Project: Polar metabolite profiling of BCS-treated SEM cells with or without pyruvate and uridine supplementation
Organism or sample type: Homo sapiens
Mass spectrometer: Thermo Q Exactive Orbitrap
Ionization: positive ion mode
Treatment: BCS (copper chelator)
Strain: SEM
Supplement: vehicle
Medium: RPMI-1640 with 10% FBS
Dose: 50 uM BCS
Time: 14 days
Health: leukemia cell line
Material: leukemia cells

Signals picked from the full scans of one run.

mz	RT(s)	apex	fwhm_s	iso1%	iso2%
369.000	278	8.8e4	21	-	-
115.086	278	7.8e4	9	-	-
235.153	278	4.2e4	50	-	-
248.169	278	4.1e4	22	-	-
368.262	278	3.9e4	10	-	-
173.092	278	3.8e4	12	-	-
276.195	280	5.3e4	51	-	-
330.006	280	4.2e4	12	-	-
146.117	280	4.0e4	41	-	-
869.935	281	1.3e5	87	-	-
218.138	281	1.2e5	18	-	-
222.122	281	6.3e4	34	-	-
368.423	281	4.3e4	13	-	-
199.983	283	1.6e5	73	-	-
149.117	283	8.5e4	149	-	-
758.211	283	4.7e4	43	-	-
169.018	283	3.7e4	16	-	-
185.117	284	5.0e4	44	-	-
184.111	284	4.1e4	28	-	-
173.164	284	3.8e4	22	-	-
281.098	286	2.9e5	19	-	-
403.003	286	5.1e4	44	-	-
611.178	286	4.7e4	28	-	-
792.943	286	4.4e4	34	-	-
758.559	286	4.2e4	19	-	-
610.978	286	4.0e4	9	-	-
148.060	287	5.2e5	19	-	-
120.080	287	3.2e5	6	-	-
413.782	287	1.4e5	22	-	-
394.014	287	6.5e4	47	-	-
330.117	287	5.1e4	22	-	-
382.980	287	3.8e4	50	-	-
241.154	288	2.0e5	25	-	-
332.148	288	6.0e4	35	-	-
175.148	288	4.4e4	9	-	-
759.211	288	3.8e4	10	-	-
83.085	288	3.7e4	59	-	-
201.086	290	9.5e4	37	-	-
184.096	290	6.5e4	75	-	-
229.154	290	6.1e4	26	-	-
338.017	290	4.9e4	28	-	-
383.215	290	4.3e4	13	-	-
187.144	290	4.2e4	9	-	-
221.121	291	4.2e5	79	-	-
414.027	291	3.7e5	13	-	-
193.083	291	1.4e5	13	-	-
339.342	291	1.1e5	59	-	-
380.983	291	5.1e4	104	-	-
108.044	291	4.0e4	22	-	-
297.133	291	3.9e4	7	-	-
87.044	291	3.7e4	25	-	-
125.071	293	5.0e5	13	-	-
158.117	293	2.9e5	18	8	-
350.001	293	1.8e5	85	-	-
184.006	293	1.4e5	86	-	-
159.076	293	1.2e5	13	-	-
215.138	293	5.2e4	29	-	-
159.112	293	3.9e4	44	-	-
165.113	293	3.9e4	42	-	-
150.000	294	8.3e4	28	-	-
810.001	294	5.9e4	32	-	-
377.164	294	5.3e4	22	-	-
354.012	294	5.0e4	13	-	-
293.040	294	4.0e4	32	-	-
283.189	294	3.8e4	22	-	-
245.095	296	7.3e4	78	-	-
179.063	296	4.1e4	10	-	-
120.065	297	2.2e5	44	-	-
320.044	297	4.6e4	21	-	-
293.174	297	4.6e4	59	-	-
204.086	297	4.4e4	31	-	-
128.101	299	4.1e5	7	-	-
111.081	299	1.8e5	7	-	-
544.032	299	1.0e5	38	-	-
231.097	299	6.6e4	28	-	-
353.021	299	5.4e4	42	-	-
252.996	299	4.6e4	16	-	-
384.292	299	3.7e4	26	-	-
83.060	300	2.1e5	20	-	-
91.054	302	6.0e4	9	-	-
168.090	302	4.9e4	25	-	-
142.122	302	4.2e4	25	-	-
434.331	302	4.0e4	18	-	-
414.234	303	1.3e5	26	-	-
176.120	303	8.9e4	23	-	-
166.078	303	8.0e4	13	-	-
382.014	303	4.1e4	9	-	-
381.965	303	3.8e4	16	-	-
562.054	305	1.3e5	23	-	-
415.970	305	9.9e4	70	-	-
362.971	305	6.4e4	60	-	-
418.946	305	4.5e4	21	-	-
276.179	305	4.5e4	22	-	-
355.004	305	3.8e4	21	-	-
417.995	306	2.1e5	63	27	-
158.089	306	1.7e5	19	-	-
176.105	306	1.6e5	18	-	-
131.049	306	1.1e5	12	-	-
414.098	306	6.2e4	38	-	-
176.175	306	5.2e4	19	-	-
171.076	306	3.7e4	22	-	-
103.054	308	1.0e5	22	-	-
381.990	308	9.7e4	54	-	-
114.072	308	8.5e4	13	-	-
174.112	308	4.8e4	48	-	-
610.978	308	4.7e4	7	-	-
167.083	308	4.7e4	19	-	-
151.060	308	4.5e4	18	-	-
397.979	308	4.4e4	31	-	-
172.141	308	4.1e4	22	-	-
421.321	308	4.1e4	28	-	-
207.112	308	3.9e4	16	-	-
93.070	308	3.9e4	22	-	-
96.044	308	3.9e4	32	-	-
140.079	309	2.5e5	19	-	-
813.968	309	2.4e5	60	28	-
103.500	309	1.9e5	59	-	-
572.081	309	1.8e5	20	-	-
118.065	309	1.6e5	22	-	-
90.108	309	1.3e5	40	-	-
199.116	309	1.1e5	20	-	-
169.084	309	1.0e5	19	-	-
174.106	309	7.7e4	20	-	-
217.139	309	7.6e4	13	-	-
321.015	309	7.5e4	19	-	-
98.077	309	6.8e4	18	-	-
190.086	309	6.7e4	19	-	-
152.107	309	6.4e4	26	-	-
90.547	309	5.4e4	91	-	-
232.153	309	3.9e4	13	-	-
89.996	310	4.7e5	69	-	-
111.081	310	3.7e5	25	-	-
89.995	310	1.6e5	67	-	-
124.085	310	1.5e5	19	-	-
413.942	310	7.8e4	28	-	-
128.107	310	6.8e4	13	-	-
90.217	310	4.7e4	40	-	-
77.038	310	4.1e4	29	-	-
414.089	312	7.3e4	23	-	-
120.084	312	7.0e4	12	-	-
327.076	313	5.2e4	19	-	-
212.100	313	4.0e4	34	-	-
762.586	313	3.8e4	12	-	-
150.063	313	3.7e4	19	-	-
202.071	315	1.3e5	18	-	-
459.973	315	6.1e4	19	-	-
304.247	315	5.7e4	15	-	-
237.196	315	4.3e4	12	-	-
358.366	315	4.3e4	19	-	-
222.121	316	5.4e4	29	-	-
136.075	316	4.6e4	40	-	-
144.174	316	4.4e4	32	-	-
356.278	316	4.2e4	28	-	-
90.108	318	1.0e5	6	-	-
172.169	318	4.2e4	9	-	-
195.137	319	3.9e4	16	-	-
414.220	321	1.5e5	19	-	-
253.179	321	4.3e4	20	-	-
173.091	324	2.1e5	15	-	-
123.080	324	1.3e5	22	-	-
413.917	324	8.4e4	38	-	-
283.078	324	4.0e4	21	-	-
413.958	327	2.5e5	57	-	-
406.013	327	4.3e4	47	-	-
171.101	327	4.0e4	29	-	-
90.108	328	1.2e5	10	-	-
442.035	328	7.5e4	81	-	-
116.143	328	5.6e4	18	-	-
778.963	328	4.7e4	23	-	-
415.229	328	4.2e4	18	-	-
397.979	328	4.2e4	23	-	-
169.972	328	3.9e4	15	-	-
144.101	329	7.8e4	29	-	-
398.008	329	5.5e4	84	-	-
208.169	329	4.2e4	19	-	-
792.943	329	3.9e4	13	-	-
810.048	332	7.4e4	56	-	-
90.218	332	5.1e4	66	-	-
103.750	332	4.8e4	57	-	-
90.108	334	1.3e5	12	-	-
810.002	334	8.4e4	22	-	-
610.977	334	4.5e4	16	-	-
392.982	335	6.5e4	63	-	-
165.995	335	5.1e4	28	-	-
396.977	337	2.2e5	50	-	-
413.774	337	2.1e5	35	-	-
365.990	337	2.0e5	75	-	-
380.962	337	1.5e5	69	-	-
315.121	337	1.4e5	9	-	-
569.170	337	1.1e5	19	-	-
368.008	337	1.1e5	48	-	-
332.147	337	8.9e4	41	-	-
395.991	337	6.9e4	12	-	-
320.998	337	6.2e4	18	-	-
302.988	337	6.0e4	78	-	-
128.045	337	5.9e4	22	-	-
418.998	337	5.1e4	21	-	-
125.096	337	3.7e4	19	-	-
414.226	338	2.0e5	76	-	-
103.500	338	1.9e5	26	-	-
